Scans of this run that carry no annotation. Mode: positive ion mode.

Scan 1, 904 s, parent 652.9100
579.572	12
588.196	5
592.170	5
594.676	8
601.900	5
609.478	7
612.376	7
621.516	8
623.755	100
624.401	81
634.131	15
634.924	16
642.834	5
643.654	5

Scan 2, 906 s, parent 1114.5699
369.241	2
511.328	13
604.390	5
631.376	2
763.501	10
781.377	11
838.301	13
985.485	2
999.497	100
1095.584	2
1096.465	2

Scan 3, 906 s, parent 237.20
110.864	8
130.891	10
144.990	17
159.145	28
161.066	42
173.118	13
180.134	48
195.146	23
201.125	100
209.168	6
219.093	35
221.973	7
222.996	6
225.002	7

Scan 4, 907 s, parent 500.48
180.218	42
237.035	78
359.095	22
369.107	31
382.156	15
391.201	17
410.791	65
419.745	27
481.779	24
482.541	25
483.495	24
486.538	67
489.284	100
490.911	27

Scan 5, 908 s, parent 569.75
369.253	8
430.957	8
461.321	4
497.546	27
504.528	4
506.683	36
511.292	100
512.163	73
513.681	5
514.709	3
520.197	10
537.448	3
541.235	7
560.997	16

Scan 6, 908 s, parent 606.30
460.453	2
461.502	2
519.626	2
527.473	5
532.257	9
533.040	13
541.265	100
542.010	49
543.674	3
584.577	2
587.211	2
588.500	3
596.632	6
597.672	4

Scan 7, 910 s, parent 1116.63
511.336	8
512.268	8
605.416	3
764.477	6
781.394	4
782.382	9
838.643	4
839.508	11
986.470	3
999.512	13
1000.514	100
1001.567	24

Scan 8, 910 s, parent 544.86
398.822	35
408.902	29
445.200	32
454.769	26
462.076	100
478.571	35
483.382	54
500.306	70
509.088	36
512.534	30
526.232	65
527.584	88
528.661	26
535.825	80

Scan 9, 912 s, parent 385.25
113.913	23
116.019	10
133.969	14
160.043	54
161.090	11
272.339	56
313.172	10
321.712	10
325.311	17
333.360	8
346.931	100
353.382	11
367.037	23
379.002	21

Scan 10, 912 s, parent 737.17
483.329	22
510.527	21
574.812	44
575.548	34
637.748	21
638.563	25
656.030	17
663.273	27
664.045	33
672.256	86
672.886	76
718.777	100
719.584	74
728.027	15

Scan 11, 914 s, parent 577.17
497.296	24
498.082	14
504.493	14
506.311	40
506.983	23
511.218	14
512.232	19
519.236	100
519.993	81
528.437	13
529.071	11
541.273	20
567.870	41
568.605	17

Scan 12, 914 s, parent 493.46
180.196	97
237.086	100
253.305	28
327.087	20
355.158	21
370.175	54
374.781	16
376.044	44
384.295	28
403.748	72
412.685	55
433.034	56
475.447	29
479.361	89

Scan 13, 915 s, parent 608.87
536.578	4
543.724	6
544.367	9
549.295	5
550.433	4
576.578	5
577.538	5
579.854	100
580.553	48
587.243	4
590.328	19
591.390	12
599.266	18
600.203	9

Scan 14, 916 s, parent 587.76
480.221	4
522.108	8
527.168	4
529.474	100
530.413	12
536.083	6
548.844	4
565.258	4
566.051	7
569.384	11
570.484	5
577.845	14
578.604	11
579.420	5

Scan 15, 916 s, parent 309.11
188.848	3
223.170	2
273.124	21
290.757	18
291.361	100

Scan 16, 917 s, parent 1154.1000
527.318	21
624.454	25
893.420	15
894.445	43
909.216	25
910.351	63
911.363	100
1011.443	31
1012.578	39
1022.427	38
1027.017	18
1109.101	17
1135.455	37
1136.588	22

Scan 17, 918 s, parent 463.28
403.270	10
420.156	5
421.160	32
445.208	100

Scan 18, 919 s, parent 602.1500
511.600	11
537.168	100
538.119	10
571.811	12
572.814	24
573.562	14
576.710	11
578.593	9
583.307	40
584.458	10
585.426	29
591.925	10
592.564	45
593.570	36

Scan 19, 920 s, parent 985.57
338.181	11
355.195	24
435.180	8
497.324	100
613.413	47
614.413	20
631.306	28
748.905	7
749.555	37
806.496	15
824.427	8
839.846	9
967.464	9
968.426	8

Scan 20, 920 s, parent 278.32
123.044	3
135.133	4
136.996	4
149.071	6
156.166	4
162.996	9
176.970	8
182.188	7
196.043	4
205.108	4
208.187	6
222.004	6
243.226	63
261.232	100

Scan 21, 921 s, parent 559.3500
355.902	17
473.095	14
486.536	100
493.940	57
494.557	41
501.224	13
530.033	13
536.395	23
541.320	58
549.954	21
550.928	18
552.665	14
553.565	40
554.548	69

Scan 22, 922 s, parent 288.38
87.891	9
106.058	9
114.981	3
116.916	100
118.012	5
130.951	54
131.898	3
172.960	76
174.034	5
175.074	5
184.088	5
218.059	4
227.174	3

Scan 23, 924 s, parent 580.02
490.461	14
509.348	100
510.084	48
515.420	51
525.400	22
533.032	18
547.287	81
548.395	25
549.288	18
555.575	16
558.147	16
561.239	27
570.089	75
571.111	42

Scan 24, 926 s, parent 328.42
173.935	2
201.005	2
225.164	6
241.059	5
248.247	7
249.854	3
253.156	29
254.007	3
256.227	3
270.758	4
310.233	100
311.242	10
319.069	12
319.834	5

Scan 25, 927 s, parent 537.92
244.194	78
398.225	18
404.896	19
407.205	19
438.688	23
447.892	47
462.068	100
473.055	17
481.218	23
519.180	47
520.291	28
523.601	37
528.264	47
528.910	41

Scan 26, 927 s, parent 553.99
244.182	43
423.074	8
438.286	13
444.273	7
449.156	40
450.113	6
462.167	82
463.290	13
483.672	6
497.958	6
518.217	20
532.185	7
536.419	9
544.906	100

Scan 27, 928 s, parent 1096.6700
541.476	7
778.583	6
779.477	9
851.555	7
964.447	5
969.649	100
970.601	41
1050.690	4
1051.894	7
1052.576	71
1053.667	36
1068.698	6
1078.620	21
1079.660	12

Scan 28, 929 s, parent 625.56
547.319	25
548.307	6
551.803	3
565.187	9
575.461	10
579.392	7
593.218	11
594.230	4
595.113	5
596.487	3
607.335	100
608.350	35
615.138	3
616.781	10

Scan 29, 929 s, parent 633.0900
328.391	100
479.313	3
535.135	2
546.530	2
559.351	2
567.736	5
568.385	24
574.693	3
614.087	7
614.778	16
615.547	11
623.580	3

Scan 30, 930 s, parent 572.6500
244.106	13
462.192	16
463.253	9
515.178	12
519.477	8
528.562	8
537.616	12
550.144	22
551.088	38
555.095	9
557.850	10
559.064	18
562.907	100
564.150	81

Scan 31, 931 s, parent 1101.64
735.409	6
753.432	8
793.422	3
810.475	10
811.685	3
857.345	71
858.366	17
953.494	12
954.593	14
955.671	14
956.894	6
971.461	100
972.497	36
1082.591	6

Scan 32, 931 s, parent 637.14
483.233	4
491.851	10
492.562	4
550.597	4
558.434	6
563.191	4
572.216	100
573.015	76
575.715	3
577.620	3
614.878	3
618.515	6
619.435	3
627.966	5

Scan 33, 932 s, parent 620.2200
474.713	9
475.360	4
541.379	4
555.251	100
555.894	40
556.609	5
557.549	3
575.071	2
576.920	2
601.456	2
611.340	2

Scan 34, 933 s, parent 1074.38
627.346	32
766.515	12
830.590	15
831.427	100
845.466	23
925.435	17
945.363	67
946.437	30
1029.882	17
1046.312	34
1046.933	12
1055.326	28
1056.040	18
1056.760	55

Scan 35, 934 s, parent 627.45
536.402	10
554.345	15
555.528	5
562.429	5
565.333	12
566.413	7
567.487	9
581.378	29
582.580	12
583.526	100
584.486	36
595.429	5
609.344	68
610.301	18

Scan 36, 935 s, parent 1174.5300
1005.523	8
1044.625	9
1068.596	26
1069.687	10
1112.280	6
1127.277	8
1130.056	49
1130.699	100
1131.648	34
1137.370	10
1140.547	9
1146.635	9
1156.594	42
1157.675	13

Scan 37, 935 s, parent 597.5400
509.442	5
537.945	16
538.563	28
539.398	13
551.409	10
553.363	100
554.486	35
574.788	7
575.537	4
579.474	8
580.462	4
583.041	4
587.843	4
588.757	8

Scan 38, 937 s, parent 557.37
274.269	20
360.121	26
487.135	22
497.377	28
514.265	18
517.925	28
529.407	16
535.085	100
538.815	32
541.686	21
542.677	19
543.994	29
547.731	29
548.518	25

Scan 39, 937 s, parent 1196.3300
691.491	7
877.575	4
878.561	6
1068.662	45
1069.728	28
1070.741	6
1136.088	5
1136.745	47
1137.757	100
1138.705	32
1151.661	21
1152.621	11
1177.643	12
1178.717	5

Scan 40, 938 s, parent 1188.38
541.108	21
650.444	42
1007.375	37
1017.342	10
1056.405	7
1058.660	15
1108.703	12
1129.107	13
1134.368	28
1143.239	9
1145.762	13
1152.332	100
1154.474	10
1169.876	14

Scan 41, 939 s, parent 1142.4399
880.407	13
897.296	14
898.436	26
899.452	9
1009.521	12
1010.523	11
1097.518	60
1098.631	100
1099.708	44
1108.603	10
1114.596	22
1115.646	11
1123.512	14
1124.633	22

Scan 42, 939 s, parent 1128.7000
883.533	5
996.416	14
1029.391	5
1082.541	5
1083.865	29
1084.697	100
1085.729	15
1093.927	4
1094.571	10
1099.818	7
1100.637	33
1101.607	5
1109.543	37
1110.492	35

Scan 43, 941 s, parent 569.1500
490.577	9
495.256	7
496.011	25
497.326	4
504.463	100
505.521	4
560.011	2

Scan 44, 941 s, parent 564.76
447.964	22
505.254	60
511.372	28
541.802	59
542.572	56
543.272	81
546.105	44
546.775	46
547.591	33
550.285	37
551.100	39
555.004	100
555.982	63
556.901	28

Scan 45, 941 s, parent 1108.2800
603.573	7
863.404	10
864.545	15
865.437	9
975.439	14
976.564	18
1060.108	7
1064.514	100
1065.578	33
1080.081	12
1081.604	9
1089.397	12
1090.631	18
1091.713	15

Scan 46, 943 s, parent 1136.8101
507.320	20
525.425	19
634.461	78
635.599	22
761.574	14
818.575	14
905.622	51
906.602	22
991.706	21
995.730	100
996.797	49
1009.629	87
1010.701	36
1118.709	16

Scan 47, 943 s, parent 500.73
180.131	51
191.008	12
236.972	79
352.206	7
369.295	18
377.403	39
391.197	13
410.955	66
419.867	59
486.281	66
486.986	23
489.281	100
490.280	18
491.541	9

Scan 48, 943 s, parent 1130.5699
511.328	8
512.300	7
619.264	2
763.376	3
764.492	8
781.429	5
782.354	11
783.445	2
838.777	6
839.526	9
999.856	22
1000.586	100
1001.496	28
1086.610	3

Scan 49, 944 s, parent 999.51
341.254	7
352.277	14
369.277	29
378.242	5
435.373	6
511.279	100
613.408	36
614.318	26
631.452	30
763.469	42
820.469	16
838.341	7
981.414	11
982.517	12

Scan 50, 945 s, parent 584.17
504.590	8
511.234	12
511.997	5
513.136	7
513.802	32
519.069	20
519.806	6
523.212	5
527.258	11
541.251	100
542.374	23
543.371	4
575.099	10
575.952	5

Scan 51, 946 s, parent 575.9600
341.252	2
369.435	6
431.349	4
497.484	11
511.488	100
512.533	5
513.528	3

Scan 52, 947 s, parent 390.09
113.964	44
160.121	100
161.157	9
162.078	3
258.217	21
271.338	17
278.943	20
291.314	3
320.322	8
328.226	7
328.956	4
353.883	8
383.872	42
384.736	8

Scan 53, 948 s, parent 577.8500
369.179	4
370.204	3
431.304	3
431.908	3
462.072	4
463.270	3
498.398	10
511.753	26
512.535	100
514.084	5
568.810	3

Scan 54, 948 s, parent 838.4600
334.229	3
352.398	17
369.205	11
378.195	3
425.368	3
452.427	20
453.270	6
470.166	9
511.267	100
753.497	5
763.251	4
781.531	4
820.376	4
821.425	8

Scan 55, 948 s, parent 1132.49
511.462	4
512.293	7
513.223	6
765.427	5
766.412	4
782.585	6
783.455	7
784.499	8
840.456	6
841.489	8
1000.700	11
1001.718	52
1002.548	100
1003.623	14

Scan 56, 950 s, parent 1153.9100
507.482	2
508.498	3
648.426	4
649.448	5
650.539	4
906.620	3
907.588	6
965.725	6
1009.972	7
1010.940	43
1011.746	100
1012.705	24
1013.790	4
1134.613	4

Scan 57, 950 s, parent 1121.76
859.349	11
860.453	13
877.423	100
878.354	49
935.771	3
979.470	4
988.406	45
989.539	15
1076.368	5
1078.072	7
1078.739	6
1092.355	4
1102.413	22
1103.599	5

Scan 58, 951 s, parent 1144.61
765.416	7
899.539	6
1011.743	6
1012.546	11
1013.616	6
1082.646	7
1083.515	5
1099.797	27
1100.605	100
1101.543	58
1116.623	11
1117.652	7
1126.502	18
1127.505	10

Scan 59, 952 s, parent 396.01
160.067	55
264.195	33
265.308	27
328.671	42
343.376	36
350.115	23
366.346	26
367.169	47
367.992	64
369.101	31
374.926	20
378.297	67
389.337	100
394.289	34

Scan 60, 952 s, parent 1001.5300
352.078	17
369.166	35
370.311	22
511.343	100
512.286	89
613.581	26
614.498	51
615.307	27
631.311	21
632.337	30
763.486	25
764.467	51
821.574	17
983.440	17

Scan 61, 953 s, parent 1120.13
718.547	51
730.116	43
744.554	45
845.038	50
876.453	70
986.373	39
988.226	60
989.800	42
1074.443	39
1075.554	45
1085.132	100
1086.262	83
1091.901	59
1101.637	94

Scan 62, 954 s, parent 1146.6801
766.460	7
900.494	4
1012.687	7
1013.559	11
1014.524	6
1083.491	8
1101.024	19
1101.680	100
1102.524	53
1103.659	16
1117.551	10
1118.623	7
1127.532	21
1128.562	10

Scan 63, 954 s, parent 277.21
106.950	39
120.954	34
135.069	90
149.027	100
161.104	21
162.948	47
175.167	23
181.054	26
185.124	22
195.185	23
221.151	44
235.192	48
241.259	44
259.186	73

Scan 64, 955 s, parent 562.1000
244.221	25
262.035	3
330.982	6
422.146	11
431.182	4
434.154	3
444.110	10
445.474	3
462.190	100
463.176	16
505.226	11
547.667	13
552.068	3
553.136	3

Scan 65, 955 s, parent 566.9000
410.318	74
439.350	38
467.328	50
477.295	38
504.474	40
505.472	53
507.539	79
508.672	100
535.244	100
539.278	43
548.593	68
549.464	62
556.463	86
557.196	89

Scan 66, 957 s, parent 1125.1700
444.441	4
462.193	3
662.431	3
663.269	6
879.362	15
880.413	33
881.429	100
992.462	7
1080.277	9
1080.950	3
1081.583	3
1096.551	3
1106.066	4
1106.679	7

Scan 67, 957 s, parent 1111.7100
765.408	7
867.608	6
978.541	12
979.555	9
1049.445	7
1065.990	12
1066.658	96
1067.597	100
1068.638	50
1082.518	9
1083.625	10
1092.586	19
1093.629	22
1094.612	8

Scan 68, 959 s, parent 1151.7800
507.400	5
525.429	4
648.549	12
649.441	3
860.645	2
905.651	8
906.683	4
963.735	4
964.732	3
1009.652	100
1010.698	60
1011.826	20

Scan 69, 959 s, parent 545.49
244.106	22
245.106	4
300.247	3
314.705	3
405.420	8
414.066	4
444.139	9
462.194	100
463.223	27
479.454	5
488.344	9
530.847	3
535.682	2

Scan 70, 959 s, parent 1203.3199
664.258	56
941.490	4
1007.370	14
1037.524	7
1055.791	14
1057.848	4
1074.797	5
1122.401	23
1123.743	4
1144.568	40
1148.508	28
1149.375	5
1166.202	100
1167.141	12

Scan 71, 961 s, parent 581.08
491.477	2
500.537	2
530.241	2
537.662	2
545.539	3
550.074	8
551.064	4
558.512	20
559.150	100
559.937	10
563.230	4
566.395	3
571.472	8
572.206	41

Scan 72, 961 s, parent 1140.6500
895.593	5
997.567	4
998.640	8
1008.462	9
1078.770	8
1095.075	7
1095.959	8
1096.612	58
1097.700	11
1104.417	6
1106.539	5
1112.584	18
1122.486	100
1123.628	6

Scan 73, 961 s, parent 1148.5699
483.447	3
688.427	15
902.542	5
1014.553	5
1015.560	9
1085.540	7
1101.707	4
1102.829	16
1103.634	100
1104.589	31
1105.564	5
1119.525	16
1129.495	20
1130.516	7

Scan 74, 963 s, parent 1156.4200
777.294	12
893.606	11
894.395	16
911.626	27
912.453	35
913.497	9
1011.798	21
1023.431	15
1024.537	10
1112.424	100
1113.571	45
1137.375	14
1138.507	24
1139.587	9

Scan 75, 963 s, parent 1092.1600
845.426	2
846.418	11
847.445	47
848.438	100
849.477	7
959.346	2
965.802	2
1010.573	3
1048.522	3
1063.562	3
1064.582	5
1065.635	5
1073.277	8
1074.505	7

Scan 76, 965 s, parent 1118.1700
726.683	33
727.301	77
728.299	100
729.415	57
884.515	35
1018.543	37
1072.675	35
1073.532	49
1074.517	71
1075.748	27
1084.487	30
1089.531	29
1100.080	39
1100.816	25

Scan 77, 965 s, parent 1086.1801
536.375	25
856.564	24
939.578	100
954.539	18
956.286	26
965.697	28
967.585	59
986.532	27
1041.564	36
1042.574	37
1054.182	23
1057.683	34
1067.272	22
1068.613	33

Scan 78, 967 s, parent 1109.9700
593.342	3
765.457	5
865.478	3
867.457	3
967.401	5
978.535	9
1011.444	4
1038.650	3
1048.444	5
1066.594	100
1067.540	20
1082.591	8
1092.513	18
1093.600	3

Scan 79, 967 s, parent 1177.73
931.574	5
933.469	4
1044.501	10
1045.620	5
1132.502	100
1133.586	54
1134.738	17
1142.605	16
1143.578	11
1148.589	23
1149.577	15
1150.593	4
1158.488	41
1159.594	17

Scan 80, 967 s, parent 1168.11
662.584	43
663.625	72
664.660	58
784.631	26
906.668	62
907.686	100
908.669	21
993.597	51
1025.722	47
1026.623	22
1109.855	36
1110.655	52
1122.692	19
1148.561	23

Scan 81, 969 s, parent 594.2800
244.262	35
507.332	29
514.454	29
528.852	52
529.513	33
549.606	33
561.475	37
563.618	36
571.953	100
572.973	75
575.305	32
583.676	59
584.356	62
585.112	91

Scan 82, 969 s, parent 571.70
244.198	40
462.164	36
463.206	13
505.158	23
541.003	20
548.127	17
549.074	39
550.003	100
553.159	15
554.088	14
557.034	29
561.975	88
562.821	52
563.463	22

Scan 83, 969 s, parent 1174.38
997.473	5
1027.875	5
1042.471	5
1112.497	8
1113.571	7
1129.441	9
1130.625	53
1131.576	28
1138.489	5
1140.561	6
1144.266	5
1146.542	13
1156.392	100
1157.474	39

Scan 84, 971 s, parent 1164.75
662.516	80
663.618	18
789.660	17
846.527	21
905.631	100
906.703	28
991.694	44
992.770	14
1083.322	20
1119.668	39
1120.619	16
1135.506	15
1145.512	14
1146.639	13

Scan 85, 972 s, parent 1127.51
511.275	8
666.326	14
667.508	4
779.363	5
836.503	11
837.574	3
882.583	3
883.501	3
997.394	100
998.484	42
1082.583	3
1084.576	5
1108.450	4
1109.490	2

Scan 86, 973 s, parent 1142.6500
897.494	11
898.420	12
899.353	7
1010.486	12
1011.457	8
1097.787	22
1098.622	100
1099.543	54
1108.433	8
1114.600	21
1115.578	9
1123.509	55
1124.499	43
1125.557	16

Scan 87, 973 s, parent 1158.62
779.396	7
913.474	9
1025.434	6
1026.595	13
1096.561	8
1112.850	6
1113.682	42
1114.616	100
1115.683	65
1130.555	12
1131.689	8
1139.414	8
1140.582	19
1141.629	10

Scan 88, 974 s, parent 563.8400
244.138	7
423.166	4
449.263	5
462.100	4
500.512	5
506.493	6
528.079	5
533.499	9
541.725	100
542.586	60
549.091	5
554.081	7
554.827	36
555.573	25

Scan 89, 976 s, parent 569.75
244.055	22
245.183	4
324.388	3
338.007	3
429.067	7
429.852	6
444.246	12
445.281	3
462.117	100
463.173	24
464.240	4
512.312	9
554.646	3
555.390	4

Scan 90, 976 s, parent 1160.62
780.440	5
914.354	5
1026.590	6
1027.597	11
1028.527	5
1097.472	7
1114.867	13
1115.601	100
1116.634	49
1117.565	16
1131.534	15
1132.596	5
1141.584	19
1142.538	11

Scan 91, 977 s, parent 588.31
244.108	4
485.486	3
508.177	3
544.219	4
551.999	4
557.116	10
557.849	4
565.912	100
566.586	94
567.509	6
569.738	3
570.505	3
578.854	41
579.606	34

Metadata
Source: Okeania lorea
Instrument: LTQ Advantage Max spectrometer
Study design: Cyanobacterial samples identified as Okeania lorea were analysed by LC-MS/MS for GNPS molecular networking.
Method: LTQ Advantage Max
Study: Cyanobacteria, Okeania lorea
